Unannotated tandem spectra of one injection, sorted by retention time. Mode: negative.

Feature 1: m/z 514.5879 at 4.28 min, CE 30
m/z 514.081,"1" | 514.283,"100" | 514.443,"1" | 514.485,"1"

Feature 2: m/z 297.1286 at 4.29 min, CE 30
m/z 96.960,"100" | 98.956,"5"

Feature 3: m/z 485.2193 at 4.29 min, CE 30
m/z 53.914,"6" | 53.921,"5" | 96.960,"2" | 439.272,"1" | 485.219,"100"

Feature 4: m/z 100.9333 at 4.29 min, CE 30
m/z 57.035,"1" | 59.014,"2" | 73.029,"5" | 100.933,"100"

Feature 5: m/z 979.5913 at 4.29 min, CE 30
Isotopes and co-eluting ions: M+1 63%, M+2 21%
m/z 514.283,"100" | 515.285,"55" | 516.284,"4"

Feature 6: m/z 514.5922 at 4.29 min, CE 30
m/z 57.144,"100"

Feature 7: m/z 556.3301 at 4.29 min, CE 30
m/z 137.025,"1" | 514.286,"1" | 515.289,"1" | 516.285,"1" | 556.330,"100"

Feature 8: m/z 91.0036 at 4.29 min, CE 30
m/z 44.998,"100"

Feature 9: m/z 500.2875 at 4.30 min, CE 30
m/z 499.291,"28" | 500.093,"1" | 500.289,"100" | 500.484,"1"

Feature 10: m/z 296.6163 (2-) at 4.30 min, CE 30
m/z 96.960,"29" | 296.616,"66" | 298.117,"100" | 496.275,"10" | 497.276,"28" | 498.275,"7"

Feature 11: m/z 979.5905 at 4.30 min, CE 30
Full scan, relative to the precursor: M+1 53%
m/z 514.283,"100" | 515.286,"53" | 516.285,"5"

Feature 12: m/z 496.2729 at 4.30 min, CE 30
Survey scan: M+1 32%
m/z 496.080,"1" | 496.119,"1" | 496.272,"100" | 496.463,"1"

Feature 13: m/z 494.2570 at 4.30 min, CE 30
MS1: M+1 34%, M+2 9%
m/z 54.915,"1" | 54.918,"4" | 494.256,"100"

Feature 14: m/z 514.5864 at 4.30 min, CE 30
m/z 57.144,"100"

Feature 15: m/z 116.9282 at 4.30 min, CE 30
m/z 73.029,"5" | 99.009,"1" | 99.926,"2" | 116.928,"100"

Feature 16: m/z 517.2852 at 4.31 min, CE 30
m/z 516.285,"39" | 517.081,"1" | 517.285,"100" | 517.490,"1"

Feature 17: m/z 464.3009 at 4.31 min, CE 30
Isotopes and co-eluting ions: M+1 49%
m/z 74.025,"7" | 464.299,"100"

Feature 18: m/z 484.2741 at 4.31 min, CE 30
m/z 53.809,"4" | 484.273,"100"

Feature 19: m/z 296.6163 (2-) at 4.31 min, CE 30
m/z 96.960,"9" | 98.956,"4" | 298.117,"100" | 298.617,"22" | 496.273,"4" | 497.274,"2" | 498.274,"9"

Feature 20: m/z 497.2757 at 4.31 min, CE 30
m/z 496.273,"47" | 497.082,"1" | 497.275,"100" | 497.466,"1"

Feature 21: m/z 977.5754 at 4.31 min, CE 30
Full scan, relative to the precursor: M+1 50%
m/z 514.282,"100" | 515.285,"4"

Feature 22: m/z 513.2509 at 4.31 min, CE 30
m/z 56.920,"26" | 57.031,"45" | 405.262,"100"

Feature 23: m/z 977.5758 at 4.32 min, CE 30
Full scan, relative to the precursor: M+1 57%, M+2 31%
m/z 498.288,"2" | 514.283,"100" | 515.286,"89" | 516.283,"57" | 517.285,"2"

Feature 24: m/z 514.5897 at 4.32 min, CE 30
m/z 57.144,"100"

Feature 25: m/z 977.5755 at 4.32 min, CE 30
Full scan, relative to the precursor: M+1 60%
m/z 498.288,"3" | 514.283,"96" | 515.286,"100" | 516.285,"58"

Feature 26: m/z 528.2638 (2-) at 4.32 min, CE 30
m/z 296.616,"100" | 297.118,"23" | 528.265,"14"

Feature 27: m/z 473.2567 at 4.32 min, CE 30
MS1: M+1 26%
m/z 52.585,"4" | 473.256,"100"

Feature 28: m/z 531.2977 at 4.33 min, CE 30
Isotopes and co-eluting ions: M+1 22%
m/z 59.034,"4" | 297.118,"1" | 531.298,"100"

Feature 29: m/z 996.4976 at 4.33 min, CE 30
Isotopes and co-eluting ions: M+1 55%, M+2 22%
m/z 514.282,"100" | 515.286,"5"

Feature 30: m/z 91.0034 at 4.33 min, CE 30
m/z 44.998,"100"

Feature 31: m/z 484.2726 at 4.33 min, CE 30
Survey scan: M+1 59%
m/z 96.960,"1" | 113.024,"1" | 114.028,"1" | 115.029,"1" | 305.174,"1" | 306.179,"1" | 307.182,"1" | 308.185,"1" | 439.272,"1" | 484.274,"100"

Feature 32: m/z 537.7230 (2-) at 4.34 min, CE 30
m/z 296.616,"100" | 297.118,"24" | 297.616,"2" | 481.207,"6" | 514.283,"15" | 515.287,"3"

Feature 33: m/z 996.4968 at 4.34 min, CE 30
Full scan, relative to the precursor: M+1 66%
m/z 498.288,"7" | 514.283,"100" | 515.285,"53" | 516.284,"3"

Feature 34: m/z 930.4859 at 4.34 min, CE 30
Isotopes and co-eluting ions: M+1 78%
m/z 514.283,"100" | 515.286,"6"

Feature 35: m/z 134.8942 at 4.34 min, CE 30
m/z 134.867,"4" | 134.894,"100" | 134.922,"1"

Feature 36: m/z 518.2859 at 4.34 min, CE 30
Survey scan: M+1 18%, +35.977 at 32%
m/z 297.118,"2" | 514.283,"1" | 518.287,"100"

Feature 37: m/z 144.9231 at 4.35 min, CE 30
m/z 100.933,"100" | 101.934,"3"

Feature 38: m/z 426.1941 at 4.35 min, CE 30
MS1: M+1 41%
m/z 262.111,"3" | 426.194,"100"

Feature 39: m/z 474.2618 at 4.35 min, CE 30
m/z 52.697,"4" | 474.260,"100"

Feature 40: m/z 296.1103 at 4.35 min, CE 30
m/z 50.128,"3" | 55.142,"4" | 66.838,"3" | 69.210,"2" | 74.156,"3" | 76.350,"2" | 96.960,"100" | 163.777,"3" | 202.259,"3" | 214.637,"2" | 231.670,"2" | 245.527,"2" | 296.110,"23"

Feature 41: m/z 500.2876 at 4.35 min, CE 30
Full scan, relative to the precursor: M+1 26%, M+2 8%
m/z 297.118,"1" | 500.289,"100"

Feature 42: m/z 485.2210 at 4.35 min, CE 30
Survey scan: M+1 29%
m/z 53.914,"4" | 96.960,"3" | 439.266,"1" | 485.218,"100"

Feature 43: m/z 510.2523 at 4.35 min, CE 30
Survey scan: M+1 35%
m/z 56.696,"4" | 296.616,"1" | 510.250,"100"

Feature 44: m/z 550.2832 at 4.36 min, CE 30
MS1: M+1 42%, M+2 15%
m/z 104.035,"1" | 297.117,"1" | 550.283,"100"

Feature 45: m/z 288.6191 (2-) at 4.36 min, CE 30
m/z 96.960,"2" | 288.619,"100" | 480.278,"2"

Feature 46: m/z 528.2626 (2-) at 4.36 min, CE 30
m/z 116.928,"2" | 296.616,"100" | 297.118,"24" | 297.616,"2" | 528.267,"53"

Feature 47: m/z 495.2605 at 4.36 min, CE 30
m/z 55.030,"4" | 73.029,"1" | 124.073,"1" | 297.118,"1" | 495.259,"100"

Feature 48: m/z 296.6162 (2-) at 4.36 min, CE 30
m/z 96.960,"33" | 296.616,"89" | 298.117,"100" | 496.272,"10" | 497.276,"24" | 498.269,"6"

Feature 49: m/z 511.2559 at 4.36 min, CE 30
m/z 56.920,"5" | 124.007,"1" | 283.262,"1" | 297.118,"2" | 429.211,"1" | 465.320,"1" | 511.254,"100"

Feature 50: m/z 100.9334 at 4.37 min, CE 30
m/z 59.014,"1" | 73.029,"2" | 100.933,"100"

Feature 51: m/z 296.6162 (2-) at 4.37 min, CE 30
m/z 96.960,"9" | 98.956,"4" | 298.117,"100" | 298.617,"24" | 496.274,"4" | 497.272,"3" | 498.275,"8"

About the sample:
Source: Mus musculus
Acquired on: Thermo Orbitrap Exploris 120
Material: ileal contents
Dose: 0 mg/kg
Treatment: saline control (gavage)
Strain: C57BL/6J
Time: 8 weeks
Extract: 80% methanol-water
Project: High fluoride exposure disrupts the intestinal microbiota and induces intestinal barrier damage
